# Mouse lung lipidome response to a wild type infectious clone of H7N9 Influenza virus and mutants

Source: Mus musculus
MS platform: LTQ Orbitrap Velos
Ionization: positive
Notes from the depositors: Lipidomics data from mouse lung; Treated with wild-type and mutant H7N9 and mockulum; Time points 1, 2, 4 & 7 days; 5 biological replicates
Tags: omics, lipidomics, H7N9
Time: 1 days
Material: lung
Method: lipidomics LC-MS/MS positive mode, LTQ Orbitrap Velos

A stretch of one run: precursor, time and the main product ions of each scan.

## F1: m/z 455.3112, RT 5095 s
151.1145 10
179.0729 9
193.0844 11
209.1151 15
211.1313 8
219.0950 7
223.0844 16
251.1696 10
261.1306 7
265.1840 10
267.1102 19
281.1740 10
293.1350 11
295.2053 14
315.1676 26
323.2362 22
325.2284 24
329.2639 31
337.1594 15
339.2884 7
341.2812 14
363.2452 8
367.2288 13
378.4297 7
381.2132 24
395.2719 42
396.2875 13
397.2265 19
399.2073 7
409.3146 9
410.3571 7
413.4061 7
419.3247 10
437.3406 100
438.3152 47
446.8391 12

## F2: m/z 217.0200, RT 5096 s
91.1224 3
109.1356 13
111.1124 11
113.9650 2
125.0874 3
129.0392 10
129.9811 3
132.1524 3
133.1028 10
135.0795 11
137.1066 2
140.0586 3
143.0624 5
146.0946 5
147.1713 6
155.0675 46
156.0581 7
157.1294 99
157.9727 36
159.0689 19
160.1461 6
162.0775 4
171.2041 5
173.0518 81
173.9092 11
175.1978 16
175.9800 74
182.0978 3
184.9081 17
189.1450 22
198.1779 4
199.0935 100
200.0532 22

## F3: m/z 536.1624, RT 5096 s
100.1117 5
147.0649 4
149.0441 56
167.0544 14
221.0833 12
223.0624 11
225.0412 5
239.0935 5
281.0498 74
299.0603 100
320.9180 4
326.9644 6
341.0160 10
344.9745 22
358.8414 3
359.0271 15
415.0345 42
417.8552 13
476.8682 15
503.1025 2

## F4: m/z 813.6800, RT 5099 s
184.0093 100
207.9574 2
393.4666 2
627.7169 5
628.6238 27
655.6320 2
673.6727 6
683.5133 3
713.3199 2
715.8892 4
725.8632 3
726.5950 4
728.8199 6
751.8729 4
752.7589 2
753.6885 12
754.7764 11
755.7952 9
756.7543 3
771.8385 2
777.7484 3
778.6826 2
783.6426 2
795.0233 11
795.7633 46
796.6830 5

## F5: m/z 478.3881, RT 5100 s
371.2750 4
404.3555 2
418.4540 4
420.1087 4
433.3373 100
460.3625 21
461.2395 21

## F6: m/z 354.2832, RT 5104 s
103.0801 100
175.0642 67
337.2723 29

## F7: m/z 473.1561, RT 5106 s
100.8672 3
103.0747 13
104.0788 3
116.9674 37
123.0410 8
123.0806 4
134.9771 6
136.0760 2
137.0568 4
181.0822 3
182.0975 3
193.0825 4
195.0348 100
195.0963 4
197.0756 4
199.7955 2
207.0999 3
209.0767 12
209.1104 3
215.8815 3
217.0134 4
237.0816 11
251.1204 3
253.1386 3
255.1186 8
267.1191 10
269.1309 3
281.1320 3
296.9398 7
305.0905 5
325.1612 7
339.3823 3
341.1542 8
361.1543 13
417.2168 5
426.1523 2

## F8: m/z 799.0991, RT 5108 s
184.0486 16
411.2778 12
429.2743 12
469.4453 10
511.3671 9
524.3549 24
525.5435 13
539.4404 9
543.4192 9
552.5956 10
555.4508 11
605.3638 9
609.5646 12
669.5499 11
681.5155 9
683.7194 10
685.4666 9
699.5251 10
707.6121 11
710.6533 17
711.8551 13
714.3007 12
724.6279 10
725.5469 11
737.7860 18
738.7698 23
739.6141 93
740.7587 54
741.6685 22
753.8411 12
755.5430 28
756.7112 10
763.8727 21
780.7423 76
781.8300 100
782.7249 13

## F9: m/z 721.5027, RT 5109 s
100.1117 7
123.0412 8
135.9163 6
184.0723 100
185.0759 11
195.0992 7
195.9350 5
197.0789 8
282.9443 6
660.3184 7

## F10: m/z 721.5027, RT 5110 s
184.0925 27
353.3232 11
447.2657 9
465.1198 11
475.3775 16
477.2906 10
485.2401 22
489.4097 22
515.4023 11
517.3326 17
531.3483 10
532.6395 11
533.4127 9
549.4184 14
559.3329 15
563.6313 10
578.6743 11
580.6072 9
589.4941 10
591.4784 26
601.4706 12
623.6290 27
632.8935 9
633.6615 13
636.1272 10
647.3744 26
661.4509 85
663.5337 20
664.4779 15
665.5461 10
675.6882 11
676.7792 10
686.6812 11
689.3950 10
703.5582 100
704.6144 23

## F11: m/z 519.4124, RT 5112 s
195.0298 8
237.1001 4
252.1907 5
253.1917 5
255.1297 10
293.1600 5
311.1628 8
313.1912 8
325.2258 5
327.1515 5
347.3126 5
351.2982 6
371.2639 7
387.2280 11
389.2241 8
391.4202 5
393.3739 6
403.3475 10
417.3547 5
420.3624 5
431.3579 12
445.2722 16
457.5575 5
459.3697 27
460.2938 7
461.2993 25
473.4533 7
474.3480 6
475.3704 6
483.3354 14
484.3585 5
487.3186 6
500.5950 16
501.4587 100
502.3314 17
503.1904 13

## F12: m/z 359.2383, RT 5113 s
100.1153 5
123.0802 10
192.0537 5
193.0965 6
197.1046 22
203.1666 5
207.2019 6
211.0350 21
227.1004 8
229.1737 9
237.1046 6
247.1633 5
253.2144 9
255.2142 11
256.2622 5
271.1417 35
273.2774 8
274.1495 7
281.1980 6
285.2488 16
287.1075 8
296.2001 11
299.1689 31
300.1519 6
301.1098 12
303.2006 12
313.2277 7
314.2977 24
315.0452 10
317.1365 12
323.2806 9
324.1598 6
327.1895 5
332.1658 5
341.2358 100
342.2812 49

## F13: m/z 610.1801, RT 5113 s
100.1116 3
149.0441 16
167.0550 4
221.0833 27
225.0416 3
239.0938 13
255.2312 2
266.9977 4
281.0500 14
283.2618 13
285.0083 33
299.0604 20
311.2930 2
344.9741 5
355.0682 100
400.9829 12
415.0352 8
418.9937 6

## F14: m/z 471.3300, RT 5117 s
209.1377 19
223.2416 13
225.1952 9
237.0535 18
239.1029 8
251.1364 9
267.2068 22
270.2897 34
271.1888 42
277.1886 12
281.0232 21
283.1641 20
287.1450 10
311.1965 13
323.2525 11
329.1608 16
330.2344 21
331.3017 23
339.2181 19
341.2421 15
353.2996 18
359.3347 9
371.4353 9
383.2602 26
395.1974 11
397.2389 20
408.4825 16
411.3029 36
413.3031 36
426.4487 10
429.2724 21
435.4443 12
436.2931 8
453.4066 100
454.3608 24
462.9034 8

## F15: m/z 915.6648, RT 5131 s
469.3795 100
470.3289 3
855.8816 8
857.3379 4
879.9502 2
897.0054 4
897.9005 12

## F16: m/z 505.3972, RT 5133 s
181.0376 6
211.0652 4
253.2153 7
261.1490 5
281.1538 5
283.2202 5
311.1853 9
323.3022 6
335.1751 4
343.2473 9
345.2565 7
347.2151 4
351.2247 5
357.2454 5
365.3901 14
373.1894 4
375.3085 6
399.3195 5
405.2619 12
416.8579 7
417.6926 14
418.6509 4
422.2379 5
429.3397 11
431.2786 11
443.3860 6
445.3674 39
447.0468 31
448.0518 8
459.5075 9
460.3019 15
461.4431 8
462.2391 4
487.4434 100
488.3491 28
496.9012 9

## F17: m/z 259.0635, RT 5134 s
85.0695 2
109.0952 3
139.0329 3
140.0758 3
149.1443 9
151.0858 10
154.9396 3
156.9533 29
159.1563 3
161.0907 3
163.1288 9
165.1519 4
171.0101 9
175.0642 9
177.0740 9
179.0917 4
183.1429 11
185.1985 5
186.1230 4
186.9596 2
189.1231 11
197.9580 8
199.2146 41
201.1544 11
203.2107 6
213.1359 27
214.1713 3
215.1919 9
216.1561 5
217.0149 100
224.0371 5
227.0784 21
231.2509 15
240.2307 27
241.2226 68
242.1788 25

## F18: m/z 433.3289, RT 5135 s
127.0299 56
141.0217 67
148.9346 20
208.9136 6
210.9976 7
239.0915 3
275.0439 100
289.0694 100
293.0945 31
307.1653 21
318.9130 8
320.9203 46
322.0400 4
322.9720 36
323.9770 2
345.2623 3
359.2415 2
373.2659 6
375.1680 5
397.3887 4
405.2339 2
414.3346 4
415.3792 21
416.2029 7

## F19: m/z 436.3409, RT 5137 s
100.1106 29
323.1146 4
324.0825 4
324.9529 4
337.3310 3
376.3375 6
378.2245 2
379.2937 2
391.3170 100
392.2522 3
394.3665 2
417.4186 4
418.3692 20
419.3940 10

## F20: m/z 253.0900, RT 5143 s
95.0852 3
100.1118 7
108.9261 53
109.1007 2
116.9676 6
123.0796 3
123.1159 2
126.9365 13
132.9623 18
149.1319 2
150.9724 6
168.9832 100
179.0668 4
193.0189 2
195.0354 4
195.0996 5
197.1168 2
211.0298 21
211.1526 2
217.1564 3
235.1284 2
235.1656 4

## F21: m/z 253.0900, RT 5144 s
111.0580 2
123.0878 3
151.1144 2
165.1776 4
168.9719 7
175.0245 4
177.0700 2
179.1198 6
189.1464 3
193.0580 16
195.0507 15
197.1437 3
207.1403 7
211.0399 100
217.2422 9
225.1127 2
235.1717 58
236.1411 4

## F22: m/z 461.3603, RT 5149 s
100.1116 7
123.0413 6
137.0563 6
149.0224 100
159.1905 2
167.0321 4
181.0824 4
195.0970 6
197.0742 3
208.8681 3
209.0760 4
243.0786 3
255.1187 17
269.1340 6
329.1547 6
372.7093 3
387.1679 6
387.2038 3
389.2462 4

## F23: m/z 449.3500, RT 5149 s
95.0854 5
100.1115 5
102.8603 3
109.1007 4
123.1157 8
149.0237 4
150.0257 5
151.1472 5
158.8769 3
302.9840 3
361.2661 3
361.3085 4
389.2247 3
431.3161 3
431.3617 3
449.3562 100

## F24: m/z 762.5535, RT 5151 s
100.1117 100
184.0722 64
185.0758 3
495.2633 8
551.3247 15
607.3875 10
663.4522 3

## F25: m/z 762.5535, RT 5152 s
184.0196 12
283.1570 2
577.5145 5
607.4910 13
662.8466 6
663.5370 100
664.4917 3
702.6940 3
704.0240 2
743.7880 2
744.7129 5
745.6926 5

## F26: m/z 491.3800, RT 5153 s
123.0787 3
229.1865 3
253.1878 3
255.2064 4
269.1520 3
285.2498 3
297.1738 3
305.2349 3
307.3284 3
319.2102 3
329.2676 6
333.3279 3
373.3874 3
387.3461 3
389.2145 3
391.4016 6
392.3458 10
401.3950 4
403.3185 17
415.3430 5
417.3497 11
429.3898 8
431.3187 35
432.1849 5
433.2869 16
435.2975 3
445.3723 8
446.4273 7
447.4194 4
449.8531 10
455.3409 8
456.3423 6
472.6968 6
473.4049 100
474.4720 18
483.1736 12

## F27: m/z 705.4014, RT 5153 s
116.1243 3
123.0411 7
181.0830 6
184.0724 43
185.0760 6
195.0970 4
208.1469 3
211.7703 3
223.0551 4
238.2874 4
259.0634 100
267.1572 4
274.9910 4
287.8733 3
314.0871 3
322.7167 3
326.2257 3
327.0767 4
368.4453 3
453.2134 6
460.0367 3
469.3255 29
479.2846 4
579.3548 14
621.9670 4
625.7935 4
696.4949 3

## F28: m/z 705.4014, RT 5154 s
259.0038 60
443.3642 2
468.7038 2
469.3323 100
470.1693 3
517.4479 2
557.2386 2
559.5233 2
564.8450 2
573.4548 5
575.3907 3
579.4824 9
617.3408 2
631.4373 3
645.6309 9
647.4871 3
663.0997 2
686.8773 4
687.6471 15
688.7285 3

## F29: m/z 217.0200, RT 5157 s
98.9747 1
111.0435 2
114.0907 1
155.0695 6
157.0962 1
157.9336 1
158.0117 1
173.0799 5
174.9705 1
175.1114 1
175.9843 2
199.0963 1
199.1468 1
217.0169 100

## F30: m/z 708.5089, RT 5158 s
100.1115 3
133.0851 3
184.0723 10
374.8461 3
430.7911 4
439.2006 4
448.8026 17
450.9753 4
452.9772 3
495.2629 61
513.8943 4
514.8860 38
516.9014 12
532.8950 11
540.8834 16
541.8857 3
542.8817 15
550.9089 5
551.3250 100
558.9475 12
607.3876 66
622.8038 21
663.4477 14

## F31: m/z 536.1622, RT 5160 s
100.1117 4
147.0649 3
149.0442 55
167.0546 14
221.0836 12
223.0625 10
225.0412 4
239.0936 5
281.0499 75
283.0304 2
299.0605 100
302.9070 3
320.9190 4
326.9647 5
341.0162 11
344.9746 21
355.0669 2
358.8422 2
359.0272 16
415.0348 46
417.8554 13
451.8598 2
476.8689 16

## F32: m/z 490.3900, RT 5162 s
155.0608 7
267.1071 5
299.1796 6
329.1815 5
347.2221 6
358.2271 6
360.2328 5
369.2717 6
386.3535 5
390.4214 7
391.3627 58
392.3364 5
397.3385 6
402.2689 11
405.3768 10
409.3047 7
416.2922 5
417.3376 5
427.3358 13
430.3316 28
431.3575 10
432.3366 18
433.2789 24
434.3727 5
439.3308 6
445.2640 54
446.1819 6
448.3078 5
450.0024 10
454.2165 6
455.2733 25
472.2474 100
473.3128 63
474.3831 6
480.9655 5
481.8647 5

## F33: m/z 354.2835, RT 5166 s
103.0793 100
175.1055 71
337.2991 31

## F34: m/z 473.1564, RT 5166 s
99.9580 2
100.1119 5
103.0750 23
116.9676 19
119.1249 3
120.9488 2
123.0412 8
133.0600 2
148.1165 3
179.1040 3
181.0822 7
192.0211 3
195.0351 100
197.0752 4
209.0769 6
237.0821 39
237.1087 3
253.1391 4
255.1199 8
267.1190 12
281.1331 5
296.9407 13
307.9127 2
325.1587 4
341.1557 6
355.8008 3
361.1544 9
367.6700 3
368.7026 3
373.3903 3
385.1808 4
399.1994 4
404.3938 2
404.8553 3
417.2177 14

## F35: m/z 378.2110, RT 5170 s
97.1051 11
111.1326 9
113.0419 15
115.1441 8
120.9952 5
123.1469 8
125.0323 6
139.0435 6
141.0711 13
177.1406 6
179.1214 8
195.1587 6
203.2000 6
206.7963 5
209.0986 6
231.0831 5
248.1898 7
279.2234 9
290.2169 9
291.0799 5
293.1601 10
301.1524 6
315.3667 10
318.3051 21
319.1102 21
320.1554 13
321.1320 13
333.2177 8
334.2318 6
336.2575 12
342.3512 8
343.2609 12
350.2295 6
359.3043 19
360.2422 100
361.2608 49

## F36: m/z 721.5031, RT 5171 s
94.8733 6
137.0552 7
154.8007 5
181.0805 9
184.0721 100
185.0765 8
269.1249 7
415.6845 6
417.7293 6
551.2167 6
563.4659 6
567.9709 7
568.6004 7
583.7386 7
615.1130 7
655.8179 7

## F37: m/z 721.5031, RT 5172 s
184.0685 26
185.1137 21
269.1881 9
327.1791 12
387.3331 11
427.0211 9
443.3759 10
449.4677 10
461.4493 11
463.3872 12
469.4172 13
477.5385 12
531.4426 14
533.4992 24
559.3970 14
561.4305 14
575.6157 10
578.7335 12
591.4459 36
597.5892 14
601.6041 12
607.2138 12
609.6025 10
623.5662 25
633.5514 17
647.3622 25
660.9613 22
661.5972 71
663.5002 14
675.5557 20
676.8420 17
677.6338 9
685.7156 14
703.4579 100
704.1742 14
704.8071 28

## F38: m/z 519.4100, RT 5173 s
137.0849 5
195.1551 7
253.1644 6
255.1540 10
283.1890 7
297.1745 6
311.2897 6
313.1737 14
325.3074 5
327.1791 6
349.3878 5
356.9095 6
371.2020 7
387.3213 9
401.2805 6
403.1985 5
419.4445 6
420.3655 8
425.2592 5
431.2574 9
445.3519 20
457.5031 13
459.2088 40
460.3249 8
461.3668 22
473.3906 9
474.4390 12
475.4386 5
477.3032 5
483.4656 9
485.3633 5
500.5130 9
501.4605 100
502.4571 14
503.2975 8
510.0070 5

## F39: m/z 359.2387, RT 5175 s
100.1189 5
107.0938 5
123.0444 9
129.0392 6
137.0305 11
149.0241 4
177.1330 4
181.1024 5
197.2027 11
210.9646 15
213.0895 5
227.0726 5
235.1909 4
237.1041 4
243.7594 6
247.2924 6
255.1094 11
267.2450 5
271.2137 16
275.2719 5
279.0421 4
284.9849 19
285.9661 4
297.1729 5
299.1304 24
300.2821 7
301.2491 13
303.2829 7
313.2034 21
314.1603 12
315.1359 7
317.0562 14
323.1862 8
331.3834 8
341.1519 100
342.2555 38

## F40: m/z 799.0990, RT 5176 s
184.0302 20
309.1776 8
409.2975 8
429.1296 8
495.3371 8
524.5270 8
525.5192 10
533.4537 9
545.2529 13
547.4244 19
553.5380 9
557.4303 8
603.7563 8
605.3929 20
615.7200 8
643.6445 11
656.6356 8
657.6434 11
697.6943 10
710.9072 16
711.7598 36
725.6104 19
737.9308 9
738.6748 18
739.7787 71
740.7418 27
741.6832 16
753.8743 11
755.5562 18
756.5564 20
763.6544 15
765.4705 12
767.7954 10
780.6982 100
781.6836 83
782.6951 24
